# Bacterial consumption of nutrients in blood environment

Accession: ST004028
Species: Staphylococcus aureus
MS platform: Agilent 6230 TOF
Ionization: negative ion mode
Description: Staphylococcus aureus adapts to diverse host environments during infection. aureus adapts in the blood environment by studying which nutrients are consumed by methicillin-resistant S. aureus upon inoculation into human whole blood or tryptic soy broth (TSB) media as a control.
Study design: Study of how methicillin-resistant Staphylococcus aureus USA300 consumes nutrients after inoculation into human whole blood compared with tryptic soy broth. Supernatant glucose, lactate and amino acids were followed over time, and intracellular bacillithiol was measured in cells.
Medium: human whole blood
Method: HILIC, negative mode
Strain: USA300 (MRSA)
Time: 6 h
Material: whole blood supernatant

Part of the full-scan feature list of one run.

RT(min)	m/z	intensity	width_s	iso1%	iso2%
22.28	276.924	7.5e3	36	-	-
22.30	470.868	7.2e3	75	-	-
22.31	1038.017	8.9e3	6	-	-
22.31	335.922	6.4e3	7	-	-
22.31	145.047	6.1e3	135	-	-
22.33	444.889	8.4e3	17	-	-
22.33	318.931	6.9e3	43	-	-
22.35	360.886	7.1e3	35	-	-
22.35	452.862	6.3e3	7	-	-
22.36	508.857	6.6e3	6	-	-
22.36	284.947	6.2e3	16	-	-
22.38	209.956	1.8e4	15	-	-
22.38	362.889	1.5e4	11	-	-
22.38	196.948	1.1e4	25	-	-
22.38	281.941	1.0e4	47	-	-
22.38	294.947	7.6e3	12	-	-
22.38	490.872	7.6e3	36	-	-
22.38	236.946	6.3e3	13	-	-
22.40	550.860	8.3e3	29	-	-
22.43	528.843	6.1e3	17	-	-
22.45	211.956	9.3e3	9	-	-
22.45	283.002	7.3e3	67	-	-
22.46	566.856	9.0e3	34	-	-
22.48	262.930	1.0e4	117	-	-
22.48	484.871	6.4e3	57	-	-
22.48	276.928	6.3e3	5	-	-
22.50	482.857	6.0e3	11	-	-
22.51	1035.813	9.2e3	8	-	-
22.51	236.951	7.0e3	37	-	-
22.53	1038.001	8.5e3	13	-	-
22.55	362.881	1.6e4	15	-	-
22.55	362.933	1.1e4	31	-	-
22.55	116.955	7.4e3	11	-	-
22.55	396.910	6.7e3	9	-	-
22.55	456.875	6.2e3	80	-	-
22.56	276.924	7.7e3	22	-	-
22.58	582.842	6.4e3	31	-	-
22.60	500.854	7.6e3	37	-	-
22.60	460.865	6.9e3	41	-	-
22.61	173.956	6.8e3	52	-	-
22.63	90.134	1.5e4	11	-	-
22.63	211.957	9.9e3	21	-	-
22.63	308.923	9.1e3	27	-	-
22.65	352.917	8.6e3	68	-	-
22.65	454.858	7.9e3	99	-	-
22.65	466.876	7.7e3	22	-	-
22.66	284.942	7.2e3	12	-	-
22.66	462.851	6.7e3	13	-	-
22.68	1038.011	8.8e3	13	-	-
22.68	236.947	7.0e3	13	-	-
22.68	446.876	7.0e3	47	-	-
22.71	196.945	1.1e4	10	-	-
22.73	289.938	9.6e3	12	-	-
22.75	281.005	9.4e3	7	-	-
22.75	168.982	9.0e3	25	-	-
22.75	452.860	7.6e3	21	-	-
22.76	212.959	1.4e4	32	-	-
22.76	306.923	8.5e3	9	-	-
22.78	252.937	6.6e3	18	-	-
22.78	434.870	5.9e3	39	-	-
22.81	209.933	2.0e4	13	-	-
22.81	422.859	6.0e3	32	-	-
22.83	240.931	1.0e4	10	-	-
22.83	289.942	9.8e3	58	-	-
22.83	398.904	7.6e3	74	-	-
22.83	424.886	6.1e3	21	-	-
22.88	346.907	1.3e4	119	-	-
22.88	262.931	9.2e3	11	-	-
22.88	281.005	9.0e3	16	-	-
22.88	175.965	7.9e3	49	-	-
22.88	436.878	7.7e3	66	-	-
22.90	354.924	1.0e4	71	-	-
22.90	308.921	8.7e3	34	-	-
22.90	221.956	7.7e3	116	-	-
22.90	489.884	7.6e3	50	-	-
22.90	338.900	6.7e3	18	-	-
22.90	252.931	6.2e3	14	-	-
22.90	284.947	6.2e3	7	-	-
22.91	276.922	7.6e3	18	-	-
22.93	505.879	6.6e3	24	-	-
22.95	294.946	7.2e3	13	-	-
22.95	136.862	6.4e3	26	-	-
22.96	582.843	6.1e3	20	-	-
22.98	490.870	6.9e3	5	-	-
22.98	524.827	6.1e3	13	56	-
23.00	290.934	1.1e4	10	-	-
23.00	424.892	6.5e3	18	-	-
23.01	566.858	9.0e3	50	-	-
23.01	482.861	6.9e3	11	-	-
23.03	206.958	7.2e3	78	-	-
23.03	342.986	6.7e3	5	-	-
23.05	250.963	1.1e4	85	-	-
23.05	474.879	6.8e3	32	-	-
23.06	211.954	9.2e3	11	-	-
23.06	466.875	7.1e3	19	-	-
23.06	195.936	6.3e3	38	-	-
23.08	168.981	9.7e3	143	-	-
23.08	236.949	6.9e3	51	-	-
23.10	252.936	6.6e3	16	-	-
23.10	500.852	6.6e3	26	-	-
23.11	362.883	1.6e4	40	-	-
23.11	236.951	7.2e3	8	-	-
23.11	318.928	6.2e3	6	-	-
23.13	454.861	6.3e3	13	-	-
23.15	258.922	7.6e3	12	-	-
23.15	116.955	7.3e3	39	-	-
23.15	276.926	6.7e3	18	-	-
23.15	336.923	5.9e3	52	-	-
23.16	490.874	7.7e3	41	-	-
23.16	335.926	6.3e3	58	-	-
23.20	506.867	8.3e3	64	-	-
23.20	524.830	6.1e3	41	-	-
23.21	315.925	6.3e3	84	-	-
23.23	356.914	1.1e4	63	-	-
23.25	352.916	9.1e3	39	-	-
23.25	234.916	8.8e3	15	-	-
23.25	342.994	8.1e3	17	-	-
23.26	209.954	1.8e4	8	-	-
23.26	212.957	1.3e4	19	-	-
23.26	308.924	9.3e3	35	-	-
23.26	362.934	8.8e3	9	-	-
23.28	128.973	1.2e4	13	-	-
23.28	211.957	9.6e3	23	-	-
23.28	544.837	6.8e3	92	-	-
23.30	111.863	1.3e4	12	-	-
23.31	196.945	1.1e4	20	-	-
23.31	322.925	7.2e3	6	-	-
23.31	258.920	6.9e3	15	-	-
23.31	484.871	6.5e3	29	-	-
23.31	235.032	6.1e3	66	-	-
23.33	422.855	6.0e3	18	-	-
23.35	484.865	7.5e3	15	-	-
23.35	407.900	6.4e3	312	-	-
23.35	534.860	6.0e3	6	-	-
23.38	1021.599	1.2e4	8	-	-
23.38	281.005	1.1e4	28	-	-
23.38	294.894	6.5e3	12	-	-
23.38	338.903	6.3e3	11	-	-
23.40	206.962	6.6e3	16	-	-
23.40	318.931	6.2e3	23	-	-
23.41	289.940	9.6e3	17	-	-
23.45	362.886	1.6e4	43	-	-
23.45	128.975	1.4e4	26	-	-
23.45	252.934	6.8e3	28	-	-
23.46	234.920	8.1e3	7	-	-
23.50	444.890	8.5e3	63	-	-
23.50	505.877	6.3e3	37	-	-
23.51	484.874	6.8e3	26	-	-
23.55	234.916	6.8e3	7	-	-
23.55	396.907	6.4e3	20	-	-
23.56	308.924	8.1e3	10	-	-
23.58	1021.620	1.2e4	8	-	-
23.58	470.861	6.0e3	10	-	-
23.63	116.954	7.9e3	17	-	-
23.65	424.890	6.9e3	36	-	-
23.65	338.905	6.2e3	9	-	-
23.66	258.925	6.9e3	10	-	-
23.68	398.903	7.4e3	48	-	-
23.70	283.002	8.0e3	60	-	-
23.70	116.956	6.2e3	13	-	-
23.73	514.846	6.1e3	32	-	-
23.75	289.943	9.2e3	6	-	-
23.80	346.910	1.2e4	48	-	-
23.80	335.924	7.1e3	8	-	-
23.80	422.860	6.1e3	16	-	-
23.80	217.019	6.0e3	24	-	-
23.81	281.005	9.4e3	11	-	-
23.83	206.961	6.7e3	14	-	-
23.85	290.935	1.2e4	42	-	-
23.85	318.930	6.3e3	14	-	-
23.88	322.924	6.4e3	9	-	-
23.90	155.007	3.0e4	8	-	-
